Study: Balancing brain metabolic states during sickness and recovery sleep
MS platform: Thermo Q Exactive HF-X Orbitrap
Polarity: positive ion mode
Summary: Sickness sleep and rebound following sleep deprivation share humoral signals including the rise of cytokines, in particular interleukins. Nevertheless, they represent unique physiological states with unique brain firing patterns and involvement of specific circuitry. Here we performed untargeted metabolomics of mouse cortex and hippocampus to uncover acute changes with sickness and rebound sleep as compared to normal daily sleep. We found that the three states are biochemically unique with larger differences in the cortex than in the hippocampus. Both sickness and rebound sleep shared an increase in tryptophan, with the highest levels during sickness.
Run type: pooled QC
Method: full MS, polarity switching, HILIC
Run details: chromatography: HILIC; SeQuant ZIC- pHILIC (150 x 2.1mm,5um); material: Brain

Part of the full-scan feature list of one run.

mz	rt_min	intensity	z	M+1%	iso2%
611.167	1.41	1.6e6	1	59	51
92.775	1.41	1.5e6	-	-	-
341.017	1.41	1.4e6	-	-	-
141.066	1.41	1.3e6	-	-	-
114.073	1.41	1.2e6	-	-	-
266.069	1.41	1.2e6	-	-	-
548.300	1.41	1.2e6	-	-	-
396.310	1.41	1.2e6	-	-	-
449.113	1.41	1.2e6	-	-	-
601.311	1.41	1.1e6	-	-	-
252.017	1.41	1.0e6	-	-	-
746.457	1.41	9.8e5	-	-	-
88.766	1.41	9.6e5	-	-	-
447.099	1.41	9.5e5	-	-	-
151.024	1.41	8.9e5	-	-	-
73.046	1.41	7.2e5	-	-	-
264.090	1.43	4.5e6	-	-	-
191.071	1.43	2.3e6	-	-	-
420.253	1.43	1.3e6	-	-	-
920.592	1.43	1.0e6	-	-	-
468.344	1.43	9.9e5	-	-	-
699.501	1.43	8.7e5	-	-	-
74.270	1.43	7.4e5	-	-	-
665.461	1.43	6.0e5	-	-	-
325.139	1.44	5.8e6	1	21	-
167.055	1.44	5.5e6	-	-	-
399.250	1.44	5.2e6	1	21	-
532.384	1.44	2.4e6	-	-	-
192.051	1.44	2.2e6	-	-	-
642.602	1.44	2.2e6	1	56	-
440.409	1.44	1.9e6	-	-	-
444.440	1.44	1.1e6	-	-	-
209.153	1.44	1.1e6	-	-	-
468.440	1.44	1.1e6	-	-	-
854.568	1.44	1.0e6	-	-	-
415.341	1.44	9.9e5	-	-	-
521.118	1.44	7.3e5	-	-	-
74.269	1.44	6.8e5	-	-	-
834.600	1.46	4.9e6	1	52	-
338.341	1.46	3.3e6	1	26	-
84.508	1.46	2.7e6	-	-	-
576.410	1.46	2.6e6	-	-	-
488.358	1.46	2.2e6	-	-	-
227.022	1.46	2.0e6	-	-	-
283.048	1.46	1.9e6	-	-	-
444.332	1.46	1.8e6	-	-	-
379.284	1.46	1.7e6	-	-	-
780.553	1.46	1.6e6	1	44	-
620.436	1.46	1.6e6	-	-	-
746.605	1.46	1.5e6	-	-	-
432.253	1.46	1.5e6	-	-	-
150.044	1.46	1.2e6	-	-	-
382.300	1.46	1.2e6	-	-	-
437.193	1.46	1.2e6	-	-	-
361.273	1.46	9.8e5	-	-	-
84.619	1.46	9.5e5	-	-	-
746.568	1.46	9.5e5	-	-	-
338.109	1.46	9.4e5	-	-	-
93.070	1.46	8.5e5	-	-	-
282.054	1.46	8.5e5	-	-	-
86.951	1.46	8.4e5	-	-	-
84.620	1.46	7.5e5	-	-	-
431.068	1.46	7.3e5	-	-	-
301.321	1.48	5.1e6	-	-	-
133.065	1.48	2.7e6	-	-	-
415.277	1.48	2.6e6	1	33	-
348.311	1.48	2.6e6	-	-	-
373.294	1.48	2.1e6	-	-	-
281.247	1.48	1.9e6	-	-	-
698.498	1.48	1.9e6	-	-	-
84.509	1.48	1.8e6	-	-	-
226.046	1.48	1.5e6	-	-	-
123.117	1.48	1.5e6	-	-	-
263.237	1.48	1.4e6	-	-	-
315.092	1.48	1.4e6	-	-	-
798.531	1.48	1.4e6	-	-	-
734.605	1.48	1.3e6	-	-	-
81.070	1.48	1.3e6	-	-	-
570.592	1.48	1.2e6	-	-	-
357.049	1.48	1.2e6	-	-	-
284.319	1.48	1.2e6	-	-	-
125.096	1.48	1.2e6	-	-	-
398.204	1.48	1.0e6	-	-	-
453.259	1.48	9.9e5	-	-	-
300.198	1.48	9.6e5	-	-	-
344.222	1.48	9.2e5	-	-	-
566.570	1.48	9.1e5	-	-	-
400.305	1.48	7.9e5	-	-	-
454.291	1.50	6.0e6	1	27	-
390.321	1.50	2.7e6	-	-	-
518.274	1.50	2.4e6	-	-	-
299.258	1.50	1.9e6	-	-	-
111.044	1.50	1.3e6	-	-	-
253.252	1.50	1.2e6	-	-	-
570.282	1.50	9.9e5	-	-	-
103.801	1.52	5.9e6	-	-	-
103.802	1.52	4.9e6	-	-	-
105.070	1.52	4.0e6	-	-	-
118.065	1.52	3.4e6	-	-	-
98.984	1.52	2.8e6	-	-	-
846.441	1.52	2.7e6	1	60	-
381.202	1.52	2.7e6	-	-	-
103.054	1.52	2.5e6	-	-	-
108.059	1.52	2.3e6	-	-	-
706.537	1.52	2.0e6	-	-	-
265.252	1.52	1.8e6	-	-	-
104.062	1.52	1.7e6	-	-	-
263.128	1.52	1.4e6	-	-	-
104.053	1.52	1.4e6	-	-	-
453.167	1.52	1.3e6	-	-	-
129.055	1.52	1.3e6	-	-	-
153.091	1.52	1.2e6	-	-	-
221.117	1.52	1.1e6	-	-	-
159.065	1.52	1.0e6	-	-	-
404.206	1.52	1.0e6	-	-	-
855.572	1.52	1.0e6	-	-	-
226.216	1.52	9.8e5	-	-	-
83.049	1.52	8.5e5	-	-	-
190.146	1.52	8.2e5	-	-	-
830.568	1.52	8.2e5	-	-	-
595.613	1.52	7.6e5	-	-	-
174.040	1.52	6.6e5	-	-	-
85.126	1.52	6.6e5	-	-	-
240.232	1.52	6.2e5	-	-	-
342.308	1.54	5.6e6	-	-	-
199.036	1.54	4.6e6	-	-	-
270.279	1.54	4.3e6	-	-	-
397.200	1.54	4.0e6	-	-	-
312.326	1.54	4.0e6	1	29	-
236.113	1.54	3.0e6	-	-	-
71.323	1.54	2.9e6	-	-	-
108.058	1.54	2.6e6	-	-	-
732.608	1.54	2.3e6	-	-	-
71.324	1.54	2.2e6	-	-	-
357.299	1.54	2.1e6	-	-	-
387.193	1.54	1.7e6	-	-	-
117.070	1.54	1.6e6	-	-	-
242.211	1.54	1.6e6	-	-	-
104.052	1.54	1.5e6	-	-	-
198.185	1.54	1.3e6	-	-	-
285.694	1.54	1.2e6	-	-	-
141.894	1.54	1.1e6	-	-	-
485.358	1.54	1.1e6	-	-	-
72.043	1.54	1.0e6	-	-	-
141.895	1.54	9.1e5	-	-	-
276.232	1.54	8.9e5	-	-	-
72.044	1.54	8.3e5	-	-	-
163.075	1.54	7.2e5	-	-	-
295.117	1.56	3.6e6	-	-	-
313.273	1.56	3.2e6	-	-	-
331.284	1.56	2.6e6	-	-	-
244.191	1.56	2.6e6	-	-	-
312.253	1.56	2.6e6	-	-	-
95.085	1.56	2.4e6	-	-	-
432.221	1.56	2.0e6	-	-	-
387.180	1.56	1.9e6	-	-	-
345.274	1.56	1.8e6	-	-	-
285.258	1.56	1.5e6	-	-	-
147.065	1.56	1.1e6	-	-	-
278.211	1.56	9.8e5	-	-	-
327.008	1.56	8.3e5	-	-	-
375.310	1.56	8.0e5	-	-	-
108.309	1.56	7.8e5	-	-	-
268.190	1.57	5.8e6	1	19	-
296.258	1.57	3.6e6	-	-	-
415.198	1.57	3.6e6	-	-	-
243.183	1.57	3.5e6	2	38	-
316.212	1.57	3.4e6	1	18	-
226.180	1.57	3.4e6	-	-	-
415.145	1.57	2.5e6	-	-	-
270.243	1.57	2.4e6	-	-	-
565.566	1.57	2.3e6	-	-	-
194.112	1.57	2.0e6	-	-	-
441.207	1.57	1.7e6	-	-	-
316.284	1.57	1.4e6	-	-	-
284.322	1.57	1.2e6	-	-	-
101.060	1.57	1.1e6	-	-	-
242.248	1.57	1.1e6	-	-	-
329.005	1.57	1.0e6	-	-	-
519.278	1.57	9.9e5	-	-	-
247.242	1.57	7.9e5	-	-	-
297.290	1.59	3.3e6	1	22	-
250.180	1.59	3.1e6	-	-	-
300.289	1.59	2.3e6	-	-	-
260.186	1.59	1.9e6	-	-	-
484.230	1.59	1.3e6	-	-	-
115.054	1.59	1.2e6	-	-	-
703.574	1.59	1.2e6	-	-	-
511.519	1.59	1.1e6	-	-	-
132.081	1.59	1.0e6	-	-	-
97.065	1.59	9.7e5	-	-	-
714.604	1.59	9.7e5	-	-	-
149.060	1.59	9.5e5	-	-	-
622.407	1.59	8.8e5	-	-	-
212.201	1.59	8.8e5	-	-	-
284.222	1.59	8.3e5	-	-	-
279.232	1.59	7.8e5	-	-	-
121.065	1.59	7.3e5	-	-	-
766.536	1.59	6.4e5	-	-	-
793.556	1.59	5.8e5	-	-	-
